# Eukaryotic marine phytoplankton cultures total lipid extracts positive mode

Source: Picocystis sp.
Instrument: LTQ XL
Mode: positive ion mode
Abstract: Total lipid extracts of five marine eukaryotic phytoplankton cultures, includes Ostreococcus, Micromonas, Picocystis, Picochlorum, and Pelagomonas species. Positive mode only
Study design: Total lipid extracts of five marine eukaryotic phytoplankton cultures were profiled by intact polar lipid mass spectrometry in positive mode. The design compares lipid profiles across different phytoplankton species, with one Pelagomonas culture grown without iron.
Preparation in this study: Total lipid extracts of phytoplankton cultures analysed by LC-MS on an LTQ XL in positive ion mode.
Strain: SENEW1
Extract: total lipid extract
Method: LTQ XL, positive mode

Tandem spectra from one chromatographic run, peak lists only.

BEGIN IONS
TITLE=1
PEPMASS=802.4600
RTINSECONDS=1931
742.364 100
743.346 68
619.585 48
618.469 20
744.418 20
741.348 13
500.474 11
662.876 6
542.438 4
778.327 4
785.740 4
771.020 4
543.351 4
767.140 4
498.450 4
779.330 3
654.927 3
715.162 3
END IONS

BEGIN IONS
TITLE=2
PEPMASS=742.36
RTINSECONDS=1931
618.458 100
619.435 76
617.315 20
596.839 6
464.408 2
684.678 2
699.892 2
END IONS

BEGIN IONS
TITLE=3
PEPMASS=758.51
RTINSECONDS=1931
496.241 100
500.344 54
478.339 50
502.515 46
479.295 41
501.394 38
616.763 26
281.088 24
715.558 20
697.659 17
497.446 17
637.631 17
518.384 16
749.130 16
341.130 13
573.677 13
698.552 11
739.980 11
END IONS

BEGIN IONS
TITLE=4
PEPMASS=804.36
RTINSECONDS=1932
743.307 100
744.332 32
619.410 28
745.417 21
621.572 15
500.272 15
542.347 14
620.461 8
526.189 5
544.386 4
661.396 4
518.378 4
413.428 3
784.515 3
786.569 3
524.331 3
659.264 2
543.224 2
END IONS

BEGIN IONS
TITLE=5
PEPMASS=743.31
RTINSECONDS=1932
619.574 100
620.511 61
618.844 24
683.414 5
597.469 2
725.350 1
617.546 1
END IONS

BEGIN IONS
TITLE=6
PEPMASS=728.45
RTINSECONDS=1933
467.316 100
229.237 16
669.326 12
313.200 11
500.344 10
693.441 10
468.416 8
539.259 7
668.370 7
496.408 5
545.369 5
710.562 5
455.067 5
437.217 5
450.354 5
708.950 3
695.887 3
712.015 3
END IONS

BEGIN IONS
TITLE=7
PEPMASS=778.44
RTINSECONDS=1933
719.388 100
595.450 30
718.262 29
720.471 14
594.660 8
500.289 4
596.440 3
593.518 3
518.258 3
761.270 2
759.630 1
522.241 1
END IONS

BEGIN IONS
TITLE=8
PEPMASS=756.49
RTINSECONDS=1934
496.502 100
500.121 67
696.331 55
615.306 50
583.443 43
478.316 40
498.770 31
571.560 28
495.767 24
695.255 21
574.415 17
501.201 15
698.134 14
573.568 13
572.500 13
737.721 13
523.370 13
483.334 13
END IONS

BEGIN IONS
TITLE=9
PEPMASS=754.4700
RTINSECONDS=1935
694.379 100
695.403 95
693.328 34
571.447 29
736.524 28
496.351 27
613.633 18
498.113 17
583.361 15
735.454 13
696.427 13
743.805 12
499.215 12
737.478 9
495.314 9
500.529 9
478.471 8
570.268 8
END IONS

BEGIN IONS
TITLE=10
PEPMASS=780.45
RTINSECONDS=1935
720.394 100
721.350 77
597.384 24
596.435 24
719.496 11
500.200 5
595.508 4
502.329 4
519.364 4
762.677 4
722.356 3
518.416 2
496.037 2
524.286 2
650.452 2
761.643 2
748.315 2
575.340 2
END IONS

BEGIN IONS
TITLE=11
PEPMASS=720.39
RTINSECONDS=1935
596.481 100
597.556 81
595.670 21
573.564 5
463.232 3
575.152 2
END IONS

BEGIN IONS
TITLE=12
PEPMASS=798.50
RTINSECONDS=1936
739.388 100
738.607 68
615.416 49
740.368 27
760.759 18
616.375 13
762.819 13
737.502 8
614.511 8
781.599 8
657.501 7
523.563 6
780.398 5
496.475 5
779.397 5
478.366 5
542.411 5
537.512 3
END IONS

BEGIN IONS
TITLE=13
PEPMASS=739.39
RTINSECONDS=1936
615.404 100
614.527 74
616.413 18
359.356 2
360.062 2
700.967 2
461.209 1
END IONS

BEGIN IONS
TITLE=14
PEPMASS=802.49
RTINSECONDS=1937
742.221 100
743.419 64
619.433 28
618.411 26
620.478 11
542.323 11
500.365 10
744.381 10
617.412 4
792.075 4
662.538 4
770.288 4
524.237 4
784.132 3
661.283 3
664.369 3
745.520 3
643.049 3
END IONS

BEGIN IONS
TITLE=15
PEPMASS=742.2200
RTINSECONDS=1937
618.434 100
619.500 55
617.428 51
463.082 3
596.505 2
END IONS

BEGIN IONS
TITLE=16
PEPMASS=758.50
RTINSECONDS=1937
496.276 100
500.162 52
615.351 36
478.575 35
281.061 34
616.479 25
479.477 18
574.798 18
503.180 16
637.733 16
502.284 16
745.469 14
739.094 11
697.987 11
714.128 11
498.537 11
748.337 9
563.208 9
END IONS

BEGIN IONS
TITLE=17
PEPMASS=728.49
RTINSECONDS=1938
467.331 100
468.325 13
693.141 12
668.326 12
455.198 12
669.451 9
313.253 9
539.305 9
500.212 9
437.155 8
496.222 8
670.425 7
695.470 6
450.508 6
710.298 4
544.619 4
710.980 4
690.978 3
END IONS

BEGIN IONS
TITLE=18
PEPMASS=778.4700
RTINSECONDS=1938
719.382 100
595.429 34
718.587 28
720.368 10
717.796 9
594.427 6
500.370 5
596.458 4
518.368 3
759.410 2
761.377 2
593.625 1
638.378 1
707.855 1
END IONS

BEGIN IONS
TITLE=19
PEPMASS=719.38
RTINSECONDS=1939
595.443 100
594.406 27
596.530 21
573.558 5
593.424 4
463.290 1
END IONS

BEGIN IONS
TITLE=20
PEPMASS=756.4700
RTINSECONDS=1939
496.330 100
500.333 99
615.518 78
695.452 74
696.398 69
478.531 67
498.112 61
617.116 47
573.472 41
571.336 41
634.078 31
646.552 30
539.279 29
694.821 24
737.601 22
618.055 21
494.272 20
697.788 20
END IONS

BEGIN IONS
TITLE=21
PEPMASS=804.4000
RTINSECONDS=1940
743.301 100
744.359 65
745.469 62
619.351 40
621.445 24
661.413 21
500.430 14
620.345 14
413.356 12
659.307 9
499.734 9
664.701 9
701.223 7
787.334 7
666.128 6
742.600 6
542.476 6
785.438 6
END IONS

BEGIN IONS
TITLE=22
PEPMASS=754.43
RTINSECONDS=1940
693.392 100
694.324 69
695.336 47
736.384 24
583.181 23
735.569 20
570.552 16
571.464 15
569.543 15
613.404 14
496.398 11
498.276 10
500.220 9
478.309 9
572.419 9
495.718 7
723.452 7
696.561 6
END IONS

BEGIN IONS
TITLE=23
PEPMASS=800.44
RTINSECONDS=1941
741.385 100
617.422 39
740.393 23
616.633 13
742.236 11
618.444 10
739.411 9
762.696 5
760.747 4
542.293 3
524.452 2
763.800 2
498.599 2
782.160 2
543.459 2
781.076 2
644.940 2
615.436 2
END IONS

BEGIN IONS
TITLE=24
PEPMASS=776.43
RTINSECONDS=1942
717.351 100
593.412 34
716.589 30
758.566 7
718.312 6
592.439 5
757.544 4
715.401 4
498.389 3
500.388 3
636.566 2
759.566 2
478.341 2
663.473 2
591.529 1
520.372 1
594.430 1
518.402 1
END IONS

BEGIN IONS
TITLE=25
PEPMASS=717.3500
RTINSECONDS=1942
593.439 100
592.412 15
594.411 11
659.428 1
571.439 1
END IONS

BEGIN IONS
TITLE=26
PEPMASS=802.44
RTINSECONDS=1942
742.357 100
743.399 76
619.421 36
618.540 35
744.392 22
741.662 18
500.368 12
542.292 11
642.683 7
662.795 6
730.975 6
787.950 5
620.387 5
764.622 4
785.500 4
255.278 4
770.529 4
659.369 4
END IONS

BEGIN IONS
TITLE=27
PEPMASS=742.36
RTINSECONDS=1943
618.475 100
617.393 94
619.515 55
615.584 3
597.643 3
679.901 2
595.469 2
495.167 1
END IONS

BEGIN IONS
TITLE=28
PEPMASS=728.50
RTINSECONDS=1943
467.331 100
313.361 22
500.384 19
229.053 17
539.399 15
675.183 12
369.401 12
468.436 12
669.354 11
710.545 10
455.272 7
629.457 7
668.268 6
501.660 6
695.634 6
496.599 5
713.169 5
472.354 5
END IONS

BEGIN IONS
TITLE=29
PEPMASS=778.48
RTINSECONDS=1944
719.371 100
595.402 35
718.244 29
720.394 14
594.516 6
500.319 6
596.558 3
518.247 3
593.576 2
761.473 2
638.618 2
665.490 1
573.585 1
759.552 1
637.767 1
608.426 1
760.648 1
757.986 1
END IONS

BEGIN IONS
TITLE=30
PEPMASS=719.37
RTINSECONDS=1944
595.445 100
594.387 18
596.529 14
573.531 2
442.318 1
END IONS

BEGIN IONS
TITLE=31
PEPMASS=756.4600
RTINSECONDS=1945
500.449 100
615.510 70
496.400 57
478.345 51
695.630 41
696.366 37
737.179 31
498.331 30
573.525 22
583.333 22
738.805 19
713.263 17
737.972 15
641.748 15
476.445 14
614.375 11
499.200 10
563.235 10
END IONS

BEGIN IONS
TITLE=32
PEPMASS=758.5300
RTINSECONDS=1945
496.277 100
281.046 51
500.315 49
478.378 49
637.655 35
497.274 29
501.361 29
616.532 26
615.747 23
653.584 21
617.599 20
573.595 18
739.051 15
696.363 14
619.016 13
713.128 13
714.485 13
699.497 13
END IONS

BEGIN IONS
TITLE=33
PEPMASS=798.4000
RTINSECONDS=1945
739.437 100
738.556 69
615.468 39
760.776 33
740.452 17
737.426 15
762.791 15
761.787 14
614.567 12
523.293 9
657.384 9
780.782 6
542.304 6
779.292 5
781.947 4
616.357 4
537.501 4
524.479 3
END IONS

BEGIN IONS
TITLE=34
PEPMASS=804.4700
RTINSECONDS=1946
745.424 100
744.390 78
661.288 73
620.378 24
621.445 24
619.322 19
413.230 19
658.867 12
785.173 11
758.707 10
746.505 10
793.966 9
648.163 9
501.181 8
544.501 8
794.798 8
786.485 7
500.287 7
END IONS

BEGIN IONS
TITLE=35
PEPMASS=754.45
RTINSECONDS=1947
693.433 100
695.328 82
694.324 80
736.396 61
735.524 45
571.498 42
613.429 33
583.282 31
723.210 28
509.495 24
478.370 23
498.451 23
496.186 20
481.268 19
744.265 18
495.351 18
569.444 17
696.351 16
END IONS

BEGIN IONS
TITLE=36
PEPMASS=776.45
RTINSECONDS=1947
717.348 100
593.409 48
716.563 22
758.551 11
718.382 9
592.511 7
498.318 6
518.345 4
594.507 4
500.224 4
715.360 3
663.317 3
741.412 2
520.399 2
478.419 2
757.412 2
739.234 2
759.466 2
END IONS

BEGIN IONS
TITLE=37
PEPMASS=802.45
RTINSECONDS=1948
742.280 100
743.339 72
619.509 35
618.338 29
744.400 22
783.684 15
498.514 10
542.100 8
699.450 8
764.885 7
762.813 6
784.867 6
778.483 6
500.444 6
791.742 6
662.671 5
769.436 5
788.169 5
END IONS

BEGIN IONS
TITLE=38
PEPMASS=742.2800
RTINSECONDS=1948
617.447 100
618.377 71
619.444 58
616.829 17
595.424 4
463.411 2
465.225 1
END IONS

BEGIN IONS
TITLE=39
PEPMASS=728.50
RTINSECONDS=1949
467.274 100
669.290 16
455.178 16
545.410 15
468.347 15
709.958 13
500.282 13
668.327 13
450.377 9
313.208 9
710.804 9
706.914 8
539.305 8
718.606 8
692.629 8
229.117 8
711.550 7
696.918 6
END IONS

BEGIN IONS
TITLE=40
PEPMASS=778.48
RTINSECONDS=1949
719.372 100
595.425 38
718.582 26
717.764 10
594.560 7
500.183 6
716.998 6
720.390 6
518.210 5
758.406 3
759.413 3
761.380 3
593.693 3
596.416 2
519.240 2
760.366 2
521.432 2
522.325 1
END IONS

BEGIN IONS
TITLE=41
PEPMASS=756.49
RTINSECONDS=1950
500.326 100
496.058 73
615.524 64
738.085 61
478.252 49
696.500 46
583.611 45
695.558 34
518.155 32
721.013 30
498.435 29
737.224 26
710.744 25
617.647 24
496.984 24
685.562 24
739.743 23
713.454 23
END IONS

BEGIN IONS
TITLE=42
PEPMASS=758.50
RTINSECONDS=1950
500.349 100
496.377 89
615.302 71
616.462 68
637.769 68
697.347 45
478.335 42
281.094 38
502.260 35
617.531 34
618.516 33
696.552 27
495.520 23
698.523 22
497.318 22
479.354 22
658.876 21
739.195 20
END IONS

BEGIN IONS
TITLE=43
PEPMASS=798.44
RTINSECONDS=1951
739.426 100
738.464 55
615.421 40
760.741 23
762.811 13
614.419 12
737.425 10
523.413 9
761.757 9
740.432 9
496.220 8
542.264 7
524.492 5
657.501 4
551.455 4
478.267 4
779.220 3
780.306 3
END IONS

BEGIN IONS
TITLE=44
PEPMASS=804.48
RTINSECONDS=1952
745.407 100
661.366 87
744.336 53
621.454 40
619.417 28
620.413 27
659.407 18
786.504 18
701.147 15
648.696 15
413.196 14
787.505 14
785.402 13
743.341 13
746.484 12
622.633 9
772.022 9
758.429 8
END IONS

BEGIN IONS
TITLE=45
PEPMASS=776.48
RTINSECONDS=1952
717.370 100
593.492 36
718.448 23
716.255 16
758.163 12
594.525 9
759.174 8
500.307 6
592.343 6
520.361 5
498.288 5
750.481 5
740.891 4
637.346 4
715.207 3
605.900 3
518.314 3
757.091 3
END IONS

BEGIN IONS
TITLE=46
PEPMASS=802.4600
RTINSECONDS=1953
743.320 100
742.372 96
619.499 35
618.473 31
744.398 16
524.413 14
617.393 13
762.822 12
741.282 12
659.125 10
542.245 10
500.379 10
765.182 7
765.994 7
784.319 6
699.788 6
755.113 6
620.353 5
END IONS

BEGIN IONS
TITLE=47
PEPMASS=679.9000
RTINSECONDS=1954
661.377 100
183.965 54
662.398 23
548.396 23
623.248 18
620.275 17
660.202 15
617.897 9
619.103 8
549.389 8
435.328 8
624.341 6
322.249 6
621.411 5
441.828 5
606.335 4
605.247 4
653.532 4
END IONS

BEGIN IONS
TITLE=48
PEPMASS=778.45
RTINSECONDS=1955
719.395 100
595.298 35
718.485 30
720.470 21
760.298 8
596.545 7
761.343 5
759.297 4
500.281 4
717.427 3
573.602 2
518.548 2
478.437 2
463.382 2
637.322 1
522.299 1
479.510 1
630.567 1
END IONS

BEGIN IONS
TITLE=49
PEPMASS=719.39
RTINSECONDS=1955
595.440 100
594.469 20
596.408 12
573.365 2
END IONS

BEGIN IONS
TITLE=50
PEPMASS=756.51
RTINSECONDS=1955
695.615 100
737.825 63
615.322 54
583.267 49
496.353 42
696.433 38
500.338 34
713.430 20
703.291 20
495.656 20
725.192 18
614.453 18
478.440 18
739.063 17
572.642 16
617.996 15
724.180 14
529.374 14
END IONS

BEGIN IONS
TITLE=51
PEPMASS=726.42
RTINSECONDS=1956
667.362 100
470.137 44
706.949 43
708.115 40
666.440 40
682.548 33
557.339 33
687.749 31
709.224 30
693.399 29
543.489 28
694.213 27
694.899 24
697.974 21
468.137 21
641.987 20
496.185 20
686.199 20
END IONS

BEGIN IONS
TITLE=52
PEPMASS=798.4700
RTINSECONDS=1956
739.408 100
738.579 69
760.830 35
615.475 29
762.905 21
740.323 20
614.544 12
780.594 11
779.171 10
737.395 9
616.353 7
761.995 7
658.642 7
542.397 7
496.546 6
523.483 6
551.469 5
524.521 5
END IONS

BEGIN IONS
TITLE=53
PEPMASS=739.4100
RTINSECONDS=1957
615.408 100
614.455 69
616.448 11
358.313 3
593.374 2
681.489 2
END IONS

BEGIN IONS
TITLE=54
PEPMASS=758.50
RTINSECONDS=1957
501.326 100
616.433 100
500.252 98
740.453 79
637.698 77
615.334 61
281.115 60
739.400 50
497.351 44
502.309 36
478.315 34
617.437 32
496.198 31
618.576 30
646.359 29
563.998 28
710.199 28
264.812 27
END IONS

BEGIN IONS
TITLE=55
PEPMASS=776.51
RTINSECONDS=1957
717.399 100
593.409 31
716.532 28
758.441 26
718.477 24
592.716 10
594.644 9
636.809 7
518.501 7
757.008 6
500.367 6
740.706 5
759.584 4
715.196 4
498.303 3
746.501 3
741.448 3
734.715 3
END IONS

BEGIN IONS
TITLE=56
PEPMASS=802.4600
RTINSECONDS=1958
742.377 100
743.389 84
619.405 30
741.430 24
618.525 19
784.256 16
744.410 14
762.835 13
764.829 13
782.879 8
617.769 8
662.620 7
699.623 6
620.389 6
770.581 6
659.428 5
786.995 5
542.278 5
END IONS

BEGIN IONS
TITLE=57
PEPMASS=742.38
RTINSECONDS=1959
618.367 100
619.380 99
617.422 75
597.591 3
360.335 2
516.498 2
459.388 2
615.724 1
END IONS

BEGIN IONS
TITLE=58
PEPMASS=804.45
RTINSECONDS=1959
745.407 100
661.350 99
744.359 73
743.365 67
619.422 37
701.422 36
621.502 35
413.204 30
620.516 28
659.373 23
537.109 19
648.193 19
786.477 19
784.569 16
650.291 16
665.237 15
732.976 15
688.407 15
END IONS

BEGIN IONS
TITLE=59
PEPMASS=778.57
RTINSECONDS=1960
719.417 100
595.432 47
718.497 31
720.458 24
596.447 8
759.460 7
594.579 6
760.719 6
500.285 4
518.378 3
761.592 3
478.114 2
717.332 2
638.814 2
521.319 2
499.656 2
751.519 2
664.205 2
END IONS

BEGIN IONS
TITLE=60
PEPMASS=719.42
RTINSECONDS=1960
595.444 100
594.491 32
596.466 21
573.626 4
314.392 2
574.625 1
674.362 1
END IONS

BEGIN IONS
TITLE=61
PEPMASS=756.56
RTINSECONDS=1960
615.543 100
738.006 70
496.371 56
500.362 47
738.841 46
616.452 42
739.616 24
483.419 22
573.529 19
478.372 16
696.517 15
583.389 13
652.398 11
729.959 11
497.196 11
614.241 11
523.430 11
359.060 10
END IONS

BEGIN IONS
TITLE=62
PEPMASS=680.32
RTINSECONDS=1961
661.399 100
662.477 37
183.962 25
623.308 19
548.404 16
567.205 14
624.288 12
663.311 12
619.918 10
621.302 10
484.922 9
618.766 9
435.324 8
647.383 6
184.999 6
322.277 6
648.693 6
606.445 5
END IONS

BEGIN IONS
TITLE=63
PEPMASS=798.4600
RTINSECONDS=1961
739.422 100
738.577 51
760.841 33
615.439 18
740.448 15
737.285 12
762.857 12
761.986 9
523.418 8
616.386 7
614.656 6
524.443 5
780.328 5
478.235 5
542.350 5
551.406 5
537.477 4
779.141 4
END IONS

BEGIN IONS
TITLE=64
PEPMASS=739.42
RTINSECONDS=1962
615.502 100
614.533 60
616.495 10
681.573 2
613.811 2
358.293 2
555.330 1
593.308 1
END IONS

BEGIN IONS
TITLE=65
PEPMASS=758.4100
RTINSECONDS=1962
496.234 100
615.426 67
500.296 58
616.482 51
280.920 43
637.775 42
478.368 38
739.219 32
502.452 32
501.390 31
748.678 25
617.588 19
738.415 17
697.802 17
341.045 16
497.162 15
518.247 12
726.172 11
END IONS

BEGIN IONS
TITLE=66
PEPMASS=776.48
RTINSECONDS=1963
717.118 100
593.487 27
758.751 26
718.359 10
758.020 9
757.224 8
663.256 6
744.381 5
592.345 4
715.190 4
496.417 3
520.213 3
766.677 3
498.086 3
753.229 2
518.167 2
594.498 2
478.399 2
END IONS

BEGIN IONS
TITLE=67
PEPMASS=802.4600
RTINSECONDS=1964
743.341 100
742.411 84
619.494 36
784.218 31
618.489 23
744.556 19
741.774 18
762.855 12
542.389 11
785.226 10
662.093 9
620.432 9
663.166 8
764.726 8
500.422 8
499.575 7
778.223 7
736.375 7
END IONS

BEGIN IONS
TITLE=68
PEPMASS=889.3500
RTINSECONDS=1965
343.088 100
309.301 96
845.287 95
801.454 76
605.447 76
679.260 66
353.075 64
757.457 50
397.268 44
441.128 40
581.196 38
808.418 35
635.289 35
537.273 31
875.505 29
299.048 29
485.404 27
651.306 25
END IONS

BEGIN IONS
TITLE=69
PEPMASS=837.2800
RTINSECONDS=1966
291.303 100
309.071 75
299.267 72
576.040 66
335.206 64
749.211 61
617.273 56
576.648 50
793.597 45
792.827 40
247.087 37
317.265 36
305.109 29
397.218 26
711.183 26
343.214 22
818.359 20
705.153 20
END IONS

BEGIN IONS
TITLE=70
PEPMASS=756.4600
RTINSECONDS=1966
615.448 100
738.268 66
695.381 43
737.207 33
500.316 30
483.386 26
583.311 22
652.329 19
713.258 19
616.534 17
496.392 17
529.284 17
696.879 17
747.110 17
696.143 15
518.435 14
478.199 14
571.385 11
END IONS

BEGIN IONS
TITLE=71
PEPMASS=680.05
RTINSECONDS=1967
661.383 100
184.001 59
662.567 33
623.361 27
620.424 23
548.433 16
660.571 14
621.482 12
624.404 11
678.483 10
567.172 9
435.422 8
619.118 7
671.161 7
540.683 6
605.367 6
635.299 6
643.474 6
END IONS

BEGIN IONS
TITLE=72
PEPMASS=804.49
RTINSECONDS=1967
661.295 100
745.339 57
701.416 43
744.490 37
621.389 35
413.154 26
619.339 26
620.435 17
650.266 16
787.068 16
700.765 15
659.427 14
785.353 11
746.358 11
690.455 10
758.386 9
786.084 8
537.177 8
END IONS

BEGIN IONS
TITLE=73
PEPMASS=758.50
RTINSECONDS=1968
637.799 100
281.052 99
616.481 98
496.377 90
615.532 74
500.274 70
738.895 67
740.091 66
741.357 63
502.516 61
617.676 61
478.409 43
497.271 39
429.177 34
638.599 33
698.649 32
591.511 29
697.369 28
END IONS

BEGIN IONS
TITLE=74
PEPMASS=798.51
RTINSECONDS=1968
739.370 100
738.391 46
760.828 31
740.424 28
762.836 24
615.474 17
614.513 10
761.950 8
657.548 6
780.438 5
779.463 5
496.369 5
616.507 5
766.823 4
542.377 4
551.623 4
523.421 4
524.530 3
END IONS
